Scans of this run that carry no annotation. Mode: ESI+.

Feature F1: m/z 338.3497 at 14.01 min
- 96.089 ... 7.9
- 97.107 ... 9.1
- 107.088 ... 6.0
- 111.084 ... 7.6
- 119.959 ... 6.9
- 128.111 ... 6.8
- 135.124 ... 7.6
- 140.877 ... 5.8
- 142.127 ... 7.1
- 142.161 ... 9.2
- 145.174 ... 5.7
- 148.000 ... 6.0
- 151.116 ... 6.9
- 158.100 ... 7.2
- 159.121 ... 6.4
- 162.913 ... 5.7
- 167.082 ... 9.6
- 177.168 ... 6.7
- 185.038 ... 6.8
- 199.969 ... 6.7
- 212.083 ... 7.7
- 225.196 ... 8.2
- 242.031 ... 7.3
- 250.219 ... 6.2
- 255.111 ... 6.7
- 255.215 ... 7.9
- 256.112 ... 6.4
- 260.158 ... 6.0
- 268.268 ... 8.3
- 284.296 ... 12.0
- 285.293 ... 6.0
- 295.031 ... 6.1
- 295.216 ... 8.8
- 303.309 ... 6.4
- 310.676 ... 7.9
- 338.352 ... 100.0

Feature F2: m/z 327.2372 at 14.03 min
- 109.109 ... 7.6
- 118.075 ... 6.1
- 124.089 ... 8.1
- 128.961 ... 6.8
- 129.072 ... 5.6
- 133.980 ... 7.0
- 139.087 ... 6.0
- 145.105 ... 8.0
- 148.012 ... 7.2
- 155.093 ... 5.6
- 158.963 ... 6.3
- 163.144 ... 5.8
- 171.117 ... 5.6
- 172.997 ... 5.8
- 173.974 ... 6.1
- 187.888 ... 6.4
- 188.873 ... 6.3
- 192.884 ... 11.8
- 197.062 ... 5.9
- 198.107 ... 5.9
- 210.889 ... 13.8
- 211.764 ... 5.8
- 220.876 ... 10.6
- 234.891 ... 6.0
- 240.881 ... 7.9
- 243.890 ... 9.7
- 247.911 ... 8.3
- 251.914 ... 6.4
- 256.264 ... 5.8
- 256.895 ... 6.3
- 257.271 ... 8.0
- 267.146 ... 6.3
- 271.262 ... 5.6
- 309.269 ... 5.6
- 325.220 ... 10.7
- 327.235 ... 100.0

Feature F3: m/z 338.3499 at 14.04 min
- 82.054 ... 13.8
- 91.059 ... 12.5
- 93.073 ... 8.7
- 112.083 ... 10.2
- 114.128 ... 10.7
- 115.079 ... 10.2
- 121.107 ... 10.5
- 123.046 ... 11.6
- 125.092 ... 11.3
- 135.123 ... 9.6
- 137.136 ... 10.0
- 144.158 ... 10.2
- 146.134 ... 9.3
- 151.148 ... 10.5
- 155.106 ... 8.9
- 159.822 ... 10.2
- 166.130 ... 10.2
- 167.147 ... 10.9
- 173.057 ... 10.9
- 180.067 ... 12.2
- 182.191 ... 10.5
- 190.129 ... 9.3
- 234.124 ... 8.9
- 265.080 ... 10.5
- 267.107 ... 10.0
- 269.141 ... 11.3
- 285.320 ... 10.9
- 293.146 ... 9.1
- 298.037 ... 8.9
- 299.208 ... 13.2
- 302.815 ... 13.8
- 320.190 ... 9.1
- 336.177 ... 11.1
- 336.272 ... 10.0
- 336.320 ... 8.9
- 338.349 ... 100.0

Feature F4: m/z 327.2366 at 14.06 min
- 99.969 ... 7.3
- 115.968 ... 6.6
- 121.105 ... 6.9
- 126.973 ... 8.0
- 132.010 ... 7.1
- 136.071 ... 6.8
- 139.864 ... 6.6
- 144.144 ... 6.5
- 160.091 ... 6.5
- 170.151 ... 6.8
- 172.177 ... 6.9
- 177.881 ... 6.4
- 202.869 ... 6.8
- 205.870 ... 5.8
- 213.882 ... 5.9
- 215.902 ... 11.4
- 216.895 ... 6.3
- 223.870 ... 7.0
- 228.896 ... 6.5
- 230.890 ... 13.4
- 231.870 ... 8.9
- 234.903 ... 6.2
- 235.901 ... 8.3
- 236.068 ... 6.8
- 241.159 ... 6.8
- 241.286 ... 7.2
- 241.913 ... 6.4
- 243.888 ... 6.9
- 245.888 ... 6.2
- 248.901 ... 6.2
- 256.271 ... 6.9
- 263.904 ... 6.5
- 283.209 ... 6.5
- 325.182 ... 6.9
- 325.226 ... 15.1
- 327.239 ... 100.0

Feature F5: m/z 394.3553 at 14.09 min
- 134.100 ... 22.3
- 136.109 ... 4.8
- 137.131 ... 3.8
- 138.144 ... 4.2
- 145.002 ... 4.8
- 164.077 ... 4.4
- 169.041 ... 4.7
- 171.007 ... 4.1
- 187.053 ... 4.2
- 190.908 ... 4.4
- 193.087 ... 4.1
- 202.174 ... 5.3
- 207.001 ... 4.7
- 209.123 ... 4.7
- 211.033 ... 7.4
- 224.144 ... 4.7
- 226.050 ... 4.8
- 235.022 ... 4.2
- 242.842 ... 4.0
- 255.193 ... 5.5
- 273.131 ... 4.1
- 287.076 ... 4.1
- 296.234 ... 4.1
- 308.222 ... 3.9
- 311.890 ... 3.8
- 313.222 ... 4.1
- 322.262 ... 7.7
- 323.270 ... 12.1
- 323.299 ... 4.1
- 324.279 ... 7.8
- 335.256 ... 5.2
- 345.281 ... 3.8
- 355.288 ... 4.2
- 356.221 ... 4.4
- 379.333 ... 4.4
- 394.354 ... 100.0

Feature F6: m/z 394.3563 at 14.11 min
- 134.100 ... 18.2
- 135.102 ... 2.1
- 251.170 ... 0.7
- 282.226 ... 0.5
- 322.260 ... 6.3
- 323.268 ... 6.4
- 324.271 ... 1.5
- 379.320 ... 0.6
- 394.357 ... 100.0

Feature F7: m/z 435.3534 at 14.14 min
- 109.100 ... 9.4
- 112.089 ... 10.7
- 119.092 ... 10.7
- 133.102 ... 8.1
- 139.075 ... 9.9
- 143.091 ... 9.3
- 151.078 ... 10.0
- 154.057 ... 9.4
- 163.044 ... 15.1
- 181.020 ... 8.0
- 189.066 ... 10.7
- 210.193 ... 8.6
- 212.126 ... 8.1
- 219.213 ... 8.1
- 241.202 ... 9.9
- 242.764 ... 7.7
- 248.098 ... 8.1
- 257.223 ... 8.0
- 260.135 ... 9.4
- 265.235 ... 7.8
- 285.191 ... 8.1
- 311.261 ... 8.9
- 318.169 ... 10.7
- 319.272 ... 11.6
- 319.336 ... 11.3
- 322.191 ... 11.2
- 322.238 ... 8.3
- 333.177 ... 7.8
- 337.205 ... 8.9
- 359.183 ... 9.7
- 369.878 ... 8.3
- 373.315 ... 8.8
- 387.390 ... 8.0
- 431.328 ... 10.8
- 433.349 ... 7.8
- 435.355 ... 100.0

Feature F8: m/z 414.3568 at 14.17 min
- 107.052 ... 3.0
- 119.091 ... 3.4
- 121.105 ... 3.0
- 122.074 ... 4.7
- 123.084 ... 4.7
- 135.084 ... 2.8
- 135.121 ... 4.4
- 149.098 ... 4.9
- 149.133 ... 4.7
- 150.070 ... 15.1
- 151.078 ... 100.0
- 152.083 ... 16.5
- 161.096 ... 3.2
- 163.079 ... 4.8
- 163.147 ... 5.4
- 164.082 ... 2.8
- 164.118 ... 3.3
- 165.094 ... 6.6
- 166.100 ... 2.7
- 173.100 ... 3.6
- 175.080 ... 3.0
- 177.093 ... 16.8
- 177.166 ... 3.0
- 189.090 ... 3.7
- 191.111 ... 25.2
- 192.111 ... 5.3
- 203.108 ... 5.0
- 205.125 ... 15.5
- 205.199 ... 3.0
- 206.132 ... 4.4
- 218.135 ... 3.7
- 219.143 ... 4.8
- 247.243 ... 4.2
- 266.262 ... 3.7
- 276.217 ... 5.1
- 414.355 ... 19.9

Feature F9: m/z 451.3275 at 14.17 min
- 97.098 ... 5.8
- 109.098 ... 6.5
- 115.865 ... 6.2
- 115.989 ... 8.1
- 117.068 ... 6.3
- 163.133 ... 6.5
- 172.965 ... 5.7
- 179.126 ... 7.2
- 187.040 ... 100.0
- 188.044 ... 11.6
- 194.190 ... 5.9
- 208.109 ... 5.6
- 228.077 ... 5.8
- 231.107 ... 9.5
- 261.091 ... 5.6
- 268.036 ... 5.5
- 271.097 ... 6.3
- 273.107 ... 6.2
- 285.199 ... 6.3
- 326.182 ... 5.6
- 326.951 ... 6.4
- 329.251 ... 9.7
- 345.195 ... 5.9
- 347.103 ... 8.2
- 348.148 ... 5.6
- 352.374 ... 7.6
- 369.209 ... 6.9
- 370.302 ... 5.8
- 371.232 ... 7.2
- 377.188 ... 6.2
- 395.401 ... 5.7
- 411.192 ... 5.9
- 414.281 ... 8.0
- 449.199 ... 9.8
- 449.347 ... 7.6
- 451.328 ... 21.6

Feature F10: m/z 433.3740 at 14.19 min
- 130.162 ... 11.2
- 139.826 ... 5.8
- 147.121 ... 5.9
- 149.031 ... 14.5
- 164.079 ... 6.9
- 166.125 ... 6.1
- 168.055 ... 6.9
- 173.036 ... 5.9
- 179.137 ... 6.9
- 183.128 ... 6.3
- 184.994 ... 6.1
- 195.136 ... 6.7
- 204.114 ... 7.6
- 206.072 ... 7.1
- 215.147 ... 7.5
- 240.052 ... 7.8
- 272.169 ... 6.2
- 289.103 ... 7.5
- 294.212 ... 6.4
- 305.001 ... 5.9
- 311.222 ... 8.1
- 316.095 ... 7.3
- 321.235 ... 7.6
- 343.314 ... 6.3
- 347.240 ... 8.1
- 369.171 ... 7.0
- 376.104 ... 6.3
- 384.119 ... 5.9
- 387.285 ... 7.4
- 394.228 ... 6.2
- 398.081 ... 6.7
- 414.363 ... 6.7
- 431.186 ... 16.9
- 431.214 ... 6.8
- 431.393 ... 9.7
- 433.376 ... 100.0

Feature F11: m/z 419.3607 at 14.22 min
- 77.064 ... 1.9
- 125.062 ... 3.3
- 130.069 ... 1.6
- 135.105 ... 1.9
- 139.077 ... 2.1
- 141.056 ... 5.3
- 142.063 ... 2.4
- 146.986 ... 2.1
- 151.082 ... 3.4
- 152.117 ... 1.9
- 153.057 ... 100.0
- 154.061 ... 10.2
- 158.801 ... 1.6
- 165.092 ... 1.7
- 167.072 ... 1.6
- 189.097 ... 1.7
- 192.998 ... 1.6
- 211.200 ... 1.6
- 214.929 ... 1.7
- 222.113 ... 1.8
- 228.164 ... 1.9
- 233.063 ... 1.6
- 273.341 ... 2.1
- 281.052 ... 1.6
- 282.120 ... 1.9
- 309.188 ... 2.5
- 319.155 ... 1.6
- 322.149 ... 1.8
- 324.169 ... 1.8
- 328.307 ... 1.9
- 333.108 ... 1.6
- 365.254 ... 8.0
- 373.169 ... 2.2
- 400.118 ... 2.0
- 417.395 ... 1.9
- 419.361 ... 9.8

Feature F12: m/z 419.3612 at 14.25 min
- 111.045 ... 1.8
- 125.063 ... 5.1
- 141.057 ... 4.7
- 153.058 ... 100.0
- 154.061 ... 11.0
- 155.064 ... 1.5
- 167.072 ... 2.1
- 181.092 ... 1.3
- 365.252 ... 1.3
- 419.362 ... 12.2

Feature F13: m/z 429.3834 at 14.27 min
- 111.045 ... 5.0
- 121.075 ... 3.7
- 135.084 ... 3.9
- 137.099 ... 10.3
- 139.078 ... 6.1
- 145.104 ... 5.1
- 147.121 ... 7.5
- 149.100 ... 19.9
- 159.123 ... 5.8
- 163.115 ... 23.9
- 164.120 ... 4.1
- 165.094 ... 100.0
- 166.097 ... 15.4
- 171.120 ... 3.8
- 173.138 ... 5.3
- 175.116 ... 9.6
- 177.093 ... 23.8
- 177.133 ... 5.8
- 178.097 ... 6.3
- 179.109 ... 4.9
- 187.117 ... 8.9
- 189.130 ... 4.2
- 191.111 ... 24.7
- 192.116 ... 4.7
- 193.128 ... 4.0
- 201.129 ... 11.0
- 205.127 ... 22.5
- 215.180 ... 3.8
- 218.135 ... 4.2
- 219.143 ... 7.6
- 261.191 ... 4.2
- 289.224 ... 3.9
- 331.275 ... 4.0
- 345.289 ... 4.5
- 414.375 ... 3.9
- 429.381 ... 18.5

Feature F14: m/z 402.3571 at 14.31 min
- 45.019 ... 8.4
- 62.081 ... 6.7
- 73.885 ... 8.9
- 83.957 ... 7.8
- 107.051 ... 12.1
- 108.058 ... 9.8
- 110.076 ... 7.0
- 111.124 ... 9.2
- 121.017 ... 7.7
- 123.043 ... 7.8
- 124.058 ... 9.6
- 127.909 ... 7.0
- 136.056 ... 26.7
- 137.062 ... 81.9
- 138.070 ... 53.3
- 139.073 ... 7.8
- 149.067 ... 10.7
- 149.101 ... 16.6
- 150.072 ... 23.5
- 163.079 ... 14.0
- 165.168 ... 9.8
- 175.158 ... 7.0
- 177.095 ... 100.0
- 178.100 ... 29.6
- 179.094 ... 7.4
- 191.107 ... 7.7
- 206.124 ... 8.3
- 209.159 ... 7.9
- 225.076 ... 7.3
- 228.182 ... 10.4
- 237.050 ... 7.0
- 237.229 ... 6.8
- 359.305 ... 7.4
- 362.298 ... 6.9
- 400.319 ... 9.7
- 402.357 ... 48.4

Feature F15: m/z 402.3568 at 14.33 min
- 91.070 ... 4.6
- 98.986 ... 4.6
- 105.026 ... 5.0
- 108.058 ... 6.5
- 109.065 ... 8.6
- 110.080 ... 4.7
- 121.944 ... 4.6
- 133.068 ... 7.4
- 135.084 ... 4.7
- 136.053 ... 22.1
- 137.062 ... 98.3
- 138.070 ... 47.0
- 139.078 ... 4.4
- 141.164 ... 4.6
- 148.064 ... 4.6
- 149.101 ... 12.5
- 150.070 ... 6.4
- 151.077 ... 6.8
- 152.090 ... 5.4
- 162.076 ... 5.4
- 163.080 ... 28.6
- 165.102 ... 4.6
- 166.156 ... 5.2
- 173.138 ... 4.4
- 177.093 ... 100.0
- 178.099 ... 14.1
- 191.111 ... 6.0
- 192.114 ... 4.5
- 206.131 ... 7.2
- 208.029 ... 4.9
- 224.081 ... 4.9
- 226.124 ... 4.7
- 346.026 ... 4.4
- 400.320 ... 6.3
- 400.355 ... 8.5
- 402.357 ... 38.3

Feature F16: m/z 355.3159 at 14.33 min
- 67.888 ... 12.5
- 109.106 ... 11.3
- 121.076 ... 10.4
- 123.088 ... 13.4
- 133.109 ... 16.3
- 158.808 ... 11.1
- 159.117 ... 12.2
- 165.112 ... 11.3
- 175.150 ... 13.8
- 181.114 ... 12.5
- 186.118 ... 16.8
- 186.164 ... 11.6
- 186.188 ... 11.8
- 187.129 ... 88.0
- 188.010 ... 12.2
- 188.127 ... 10.9
- 190.908 ... 11.3
- 197.017 ... 12.7
- 199.128 ... 12.9
- 200.129 ... 13.6
- 213.149 ... 15.0
- 214.151 ... 10.9
- 225.192 ... 12.7
- 229.180 ... 10.7
- 296.062 ... 13.4
- 299.052 ... 11.1
- 307.189 ... 11.3
- 309.247 ... 11.6
- 313.383 ... 13.6
- 319.134 ... 15.9
- 339.281 ... 12.2
- 340.292 ... 30.6
- 341.302 ... 10.7
- 352.915 ... 12.2
- 353.369 ... 11.8
- 355.316 ... 100.0

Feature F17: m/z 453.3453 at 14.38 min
- 113.005 ... 5.3
- 143.965 ... 5.7
- 150.128 ... 5.5
- 180.066 ... 6.1
- 185.138 ... 7.1
- 187.006 ... 4.7
- 187.040 ... 100.0
- 187.083 ... 6.5
- 188.041 ... 21.6
- 189.047 ... 4.4
- 195.119 ... 6.7
- 196.031 ... 4.6
- 211.118 ... 6.1
- 217.108 ... 5.6
- 224.016 ... 4.9
- 257.172 ... 5.1
- 264.268 ... 5.8
- 265.005 ... 5.8
- 279.288 ... 4.9
- 283.235 ... 5.5
- 284.303 ... 4.4
- 312.170 ... 5.3
- 314.764 ... 4.3
- 316.218 ... 4.5
- 335.244 ... 4.7
- 337.187 ... 4.7
- 350.217 ... 4.3
- 371.171 ... 5.8
- 379.175 ... 5.3
- 381.140 ... 4.5
- 397.376 ... 5.9
- 411.313 ... 4.4
- 438.196 ... 4.5
- 450.366 ... 4.6
- 451.228 ... 6.0
- 453.343 ... 22.1

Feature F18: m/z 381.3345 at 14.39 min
- 73.999 ... 13.4
- 100.110 ... 8.2
- 111.080 ... 12.5
- 123.112 ... 10.0
- 129.053 ... 13.0
- 135.118 ... 11.5
- 145.098 ... 8.6
- 163.070 ... 8.6
- 167.182 ... 8.4
- 167.995 ... 9.0
- 176.093 ... 10.7
- 176.127 ... 9.4
- 181.095 ... 11.3
- 186.117 ... 25.1
- 187.126 ... 80.3
- 188.132 ... 29.5
- 188.177 ... 12.5
- 195.044 ... 9.6
- 199.124 ... 10.0
- 200.137 ... 12.5
- 205.841 ... 9.6
- 213.144 ... 10.3
- 214.151 ... 12.5
- 217.155 ... 8.6
- 223.133 ... 9.0
- 227.159 ... 11.7
- 243.238 ... 10.3
- 269.226 ... 9.4
- 284.323 ... 11.9
- 338.345 ... 9.4
- 339.245 ... 9.0
- 340.362 ... 11.9
- 342.813 ... 9.4
- 367.319 ... 9.0
- 379.330 ... 11.9
- 381.332 ... 100.0

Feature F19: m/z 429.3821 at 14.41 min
- 135.083 ... 3.8
- 137.061 ... 6.8
- 137.098 ... 5.3
- 149.100 ... 14.5
- 149.137 ... 4.3
- 151.078 ... 7.8
- 163.115 ... 13.6
- 164.085 ... 4.5
- 164.118 ... 4.3
- 165.094 ... 100.0
- 166.101 ... 13.3
- 167.073 ... 14.5
- 173.134 ... 3.8
- 175.114 ... 9.3
- 176.119 ... 4.4
- 177.093 ... 26.4
- 177.131 ... 4.8
- 179.112 ... 3.9
- 187.115 ... 6.3
- 189.092 ... 3.6
- 191.109 ... 10.5
- 192.113 ... 4.9
- 201.132 ... 5.3
- 203.113 ... 4.8
- 205.127 ... 17.9
- 206.130 ... 4.5
- 207.100 ... 4.5
- 215.152 ... 4.5
- 219.143 ... 13.8
- 229.170 ... 3.2
- 233.158 ... 6.3
- 247.173 ... 3.4
- 261.187 ... 4.8
- 289.221 ... 4.5
- 427.357 ... 3.9
- 429.380 ... 10.9

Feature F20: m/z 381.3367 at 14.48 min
- 109.134 ... 10.7
- 111.080 ... 10.6
- 170.984 ... 9.7
- 173.109 ... 12.2
- 174.112 ... 7.1
- 184.903 ... 7.1
- 187.126 ... 24.5
- 188.128 ... 16.9
- 195.072 ... 8.4
- 199.040 ... 8.4
- 199.127 ... 8.4
- 200.129 ... 10.4
- 205.172 ... 10.6
- 211.096 ... 10.6
- 211.131 ... 7.0
- 213.141 ... 7.3
- 228.170 ... 8.4
- 251.182 ... 7.0
- 274.130 ... 7.6
- 284.226 ... 8.6
- 308.319 ... 9.1
- 313.182 ... 7.0
- 313.221 ... 7.5
- 317.213 ... 7.1
- 334.248 ... 7.6
- 339.381 ... 7.5
- 341.137 ... 9.4
- 343.241 ... 17.7
- 343.937 ... 7.1
- 346.781 ... 7.5
- 348.227 ... 9.1
- 357.141 ... 7.1
- 366.306 ... 7.3
- 368.286 ... 10.1
- 379.340 ... 10.2
- 381.333 ... 100.0

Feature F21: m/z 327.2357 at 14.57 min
- 115.963 ... 12.0
- 116.974 ... 9.7
- 117.958 ... 8.9
- 119.965 ... 7.3
- 140.108 ... 9.2
- 154.984 ... 7.3
- 158.197 ... 7.6
- 169.105 ... 13.7
- 187.117 ... 7.6
- 193.042 ... 7.6
- 193.877 ... 9.3
- 202.872 ... 13.9
- 210.883 ... 7.3
- 211.158 ... 8.7
- 212.882 ... 7.5
- 214.087 ... 10.6
- 216.887 ... 12.6
- 217.889 ... 22.1
- 220.879 ... 8.6
- 227.057 ... 8.7
- 230.869 ... 8.1
- 235.896 ... 14.0
- 236.043 ... 8.4
- 236.899 ... 9.0
- 237.968 ... 8.4
- 238.878 ... 15.3
- 241.878 ... 10.7
- 242.887 ... 8.7
- 243.889 ... 7.3
- 252.927 ... 7.5
- 253.136 ... 8.6
- 256.263 ... 8.4
- 258.895 ... 10.1
- 281.928 ... 8.3
- 284.299 ... 7.6
- 327.236 ... 100.0

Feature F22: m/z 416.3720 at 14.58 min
- 79.989 ... 1.7
- 95.090 ... 1.8
- 109.063 ... 2.3
- 111.046 ... 1.7
- 121.107 ... 1.8
- 122.078 ... 4.1
- 123.081 ... 2.8
- 135.084 ... 5.8
- 137.061 ... 3.1
- 145.104 ... 2.7
- 150.071 ... 14.3
- 151.077 ... 100.0
- 152.083 ... 20.5
- 153.091 ... 1.8
- 153.128 ... 2.0
- 159.084 ... 1.7
- 161.065 ... 1.7
- 163.074 ... 3.2
- 163.112 ... 2.0
- 164.086 ... 4.8
- 165.095 ... 5.9
- 177.094 ... 6.0
- 187.147 ... 1.8
- 191.109 ... 22.5
- 192.065 ... 1.8
- 192.115 ... 3.0
- 205.128 ... 4.4
- 305.254 ... 1.8
- 311.236 ... 1.8
- 327.227 ... 2.9
- 338.392 ... 1.8
- 351.214 ... 1.7
- 372.324 ... 1.7
- 373.313 ... 2.5
- 414.393 ... 1.9
- 416.371 ... 25.5

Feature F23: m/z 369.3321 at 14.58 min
- 120.094 ... 5.0
- 137.015 ... 5.1
- 146.102 ... 5.2
- 156.005 ... 5.7
- 172.105 ... 9.3
- 179.105 ... 5.0
- 183.190 ... 5.8
- 184.190 ... 5.9
- 187.128 ... 75.1
- 188.130 ... 12.9
- 189.132 ... 5.5
- 199.130 ... 8.6
- 200.138 ... 4.9
- 200.171 ... 7.2
- 201.144 ... 7.8
- 213.148 ... 6.7
- 220.876 ... 5.0
- 247.062 ... 5.5
- 259.055 ... 5.2
- 272.083 ... 6.2
- 275.256 ... 5.2
- 277.109 ... 4.8
- 280.212 ... 5.8
- 299.042 ... 5.9
- 326.232 ... 5.7
- 327.200 ... 6.2
- 327.234 ... 13.5
- 327.284 ... 5.1
- 328.091 ... 5.3
- 329.240 ... 4.8
- 330.193 ... 6.9
- 342.283 ... 5.4
- 354.306 ... 13.0
- 357.005 ... 4.9
- 367.341 ... 11.2
- 369.335 ... 100.0

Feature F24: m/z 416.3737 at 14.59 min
- 95.087 ... 1.0
- 107.051 ... 4.1
- 122.074 ... 3.2
- 123.084 ... 3.0
- 135.044 ... 1.1
- 135.083 ... 1.9
- 137.061 ... 2.4
- 138.066 ... 1.8
- 149.099 ... 1.6
- 150.070 ... 18.7
- 151.078 ... 100.0
- 152.083 ... 15.6
- 153.086 ... 1.7
- 153.197 ... 1.0
- 163.080 ... 2.4
- 163.115 ... 1.3
- 164.086 ... 3.2
- 165.094 ... 1.3
- 177.092 ... 4.7
- 178.099 ... 2.0
- 191.109 ... 20.6
- 192.114 ... 3.7
- 205.126 ... 2.7
- 373.316 ... 1.6
- 416.373 ... 30.0

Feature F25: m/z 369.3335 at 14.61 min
- 126.096 ... 10.6
- 131.052 ... 7.3
- 137.059 ... 7.9
- 147.046 ... 8.4
- 161.055 ... 6.5
- 172.119 ... 7.6
- 174.120 ... 15.0
- 174.993 ... 6.5
- 182.053 ... 7.8
- 183.198 ... 7.2
- 185.186 ... 6.5
- 186.121 ... 15.1
- 187.126 ... 100.0
- 188.134 ... 6.7
- 200.129 ... 12.5
- 201.146 ... 9.5
- 202.147 ... 6.9
- 204.147 ... 9.8
- 213.023 ... 7.5
- 213.142 ... 9.1
- 214.180 ... 6.6
- 256.273 ... 8.2
- 281.207 ... 6.3
- 283.174 ... 6.5
- 283.275 ... 6.5
- 287.145 ... 8.1
- 303.233 ... 6.3
- 326.347 ... 8.2
- 327.198 ... 7.8
- 327.235 ... 21.9
- 349.321 ... 7.2
- 350.334 ... 6.3
- 354.309 ... 10.4
- 355.329 ... 11.9
- 367.209 ... 6.6
- 369.335 ... 93.1

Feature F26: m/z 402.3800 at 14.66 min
- 88.046 ... 10.2
- 102.095 ... 11.0
- 105.072 ... 12.0
- 119.090 ... 10.1
- 120.945 ... 10.1
- 121.105 ... 28.5
- 123.117 ... 20.3
- 133.103 ... 15.4
- 135.118 ... 12.8
- 137.131 ... 9.8
- 140.980 ... 9.8
- 145.105 ... 11.8
- 147.123 ... 16.2
- 149.135 ... 14.1
- 153.099 ... 10.4
- 159.121 ... 12.8
- 161.133 ... 12.2
- 165.165 ... 11.7
- 172.138 ... 10.2
- 180.138 ... 9.4
- 185.140 ... 9.6
- 189.165 ... 19.4
- 196.175 ... 11.0
- 201.166 ... 14.2
- 205.197 ... 16.3
- 215.191 ... 9.8
- 217.205 ... 10.4
- 223.207 ... 9.8
- 233.233 ... 10.2
- 247.249 ... 9.6
- 258.240 ... 10.4
- 259.244 ... 10.2
- 400.218 ... 9.8
- 400.310 ... 10.9
- 400.359 ... 12.6
- 402.382 ... 100.0

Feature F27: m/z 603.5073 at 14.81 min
- 95.091 ... 7.6
- 99.083 ... 5.2
- 145.105 ... 4.0
- 210.190 ... 4.6
- 235.107 ... 5.4
- 246.001 ... 5.4
- 255.132 ... 3.7
- 274.838 ... 5.6
- 277.153 ... 5.6
- 291.982 ... 6.0
- 293.196 ... 4.6
- 299.279 ... 7.2
- 315.060 ... 4.9
- 319.205 ... 5.5
- 321.245 ... 77.2
- 322.250 ... 13.9
- 323.252 ... 6.0
- 365.012 ... 4.4
- 393.750 ... 5.2
- 434.053 ... 4.0
- 442.902 ... 4.8
- 464.005 ... 4.9
- 477.061 ... 4.2
- 478.143 ... 10.1
- 480.144 ... 5.2
- 482.133 ... 6.2
- 490.382 ... 6.1
- 503.230 ... 4.3
- 513.147 ... 3.9
- 540.644 ... 4.7
- 587.933 ... 4.4
- 595.878 ... 3.8
- 600.467 ... 3.9
- 601.271 ... 3.7
- 601.499 ... 9.0
- 603.511 ... 100.0

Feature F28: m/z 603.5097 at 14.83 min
- 80.931 ... 5.3
- 121.142 ... 5.8
- 147.123 ... 8.3
- 154.033 ... 6.5
- 189.945 ... 9.5
- 193.100 ... 7.3
- 195.049 ... 6.8
- 195.072 ... 6.0
- 199.112 ... 7.5
- 221.748 ... 7.0
- 226.896 ... 8.9
- 228.074 ... 9.1
- 270.057 ... 5.1
- 271.159 ... 8.3
- 285.168 ... 7.0
- 289.197 ... 6.9
- 293.203 ... 6.9
- 320.285 ... 6.5
- 320.862 ... 6.5
- 321.245 ... 67.8
- 322.249 ... 14.1
- 323.249 ... 8.5
- 347.288 ... 6.8
- 426.155 ... 5.8
- 431.118 ... 5.7
- 437.301 ... 5.7
- 439.299 ... 7.7
- 460.177 ... 6.9
- 488.728 ... 5.8
- 489.273 ... 8.0
- 518.130 ... 7.6
- 559.215 ... 5.8
- 578.620 ... 9.2
- 601.471 ... 10.7
- 601.548 ... 5.4
- 603.507 ... 100.0

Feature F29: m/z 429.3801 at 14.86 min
- 119.093 ... 3.0
- 135.083 ... 5.8
- 135.121 ... 3.3
- 136.091 ... 5.3
- 137.098 ... 7.0
- 145.103 ... 4.1
- 149.098 ... 15.7
- 159.121 ... 3.0
- 163.115 ... 11.5
- 164.086 ... 19.5
- 165.094 ... 100.0
- 166.097 ... 16.9
- 173.134 ... 4.0
- 177.094 ... 20.1
- 179.110 ... 3.3
- 186.108 ... 3.7
- 187.114 ... 7.1
- 187.154 ... 3.8
- 189.131 ... 6.0
- 191.109 ... 16.1
- 192.114 ... 3.0
- 201.127 ... 5.1
- 205.125 ... 18.7
- 206.126 ... 4.4
- 215.145 ... 3.7
- 219.143 ... 10.0
- 233.160 ... 3.6
- 247.172 ... 3.3
- 261.185 ... 3.3
- 289.217 ... 3.5
- 303.230 ... 3.5
- 317.254 ... 4.3
- 373.310 ... 3.9
- 401.348 ... 4.0
- 411.371 ... 3.3
- 429.380 ... 10.6

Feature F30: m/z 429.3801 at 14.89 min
- 109.103 ... 1.5
- 121.067 ... 1.9
- 135.083 ... 2.2
- 136.091 ... 3.0
- 137.097 ... 7.2
- 139.078 ... 1.8
- 149.099 ... 9.0
- 159.080 ... 1.3
- 159.118 ... 2.1
- 163.115 ... 8.2
- 164.086 ... 18.3
- 164.115 ... 1.4
- 165.093 ... 100.0
- 166.096 ... 10.0
- 175.112 ... 4.8
- 177.093 ... 10.9
- 177.129 ... 2.2
- 178.097 ... 1.6
- 179.110 ... 3.7
- 187.114 ... 2.3
- 187.150 ... 1.3
- 189.130 ... 1.5
- 191.110 ... 11.8
- 201.130 ... 3.5
- 203.110 ... 2.7
- 203.144 ... 1.6
- 204.119 ... 1.6
- 205.125 ... 17.0
- 206.127 ... 2.1
- 215.146 ... 1.3
- 219.141 ... 3.8
- 233.159 ... 3.3
- 247.172 ... 2.9
- 275.205 ... 1.4
- 304.243 ... 1.3
- 429.381 ... 6.1

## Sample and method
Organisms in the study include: Homo sapiens, Rattus norvegicus
Acquired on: maXis
Preparation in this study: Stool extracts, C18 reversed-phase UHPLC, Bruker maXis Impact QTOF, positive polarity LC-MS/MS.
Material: stool
Method: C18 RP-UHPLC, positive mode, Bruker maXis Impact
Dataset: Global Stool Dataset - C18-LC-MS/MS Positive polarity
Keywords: Stool
MassIVE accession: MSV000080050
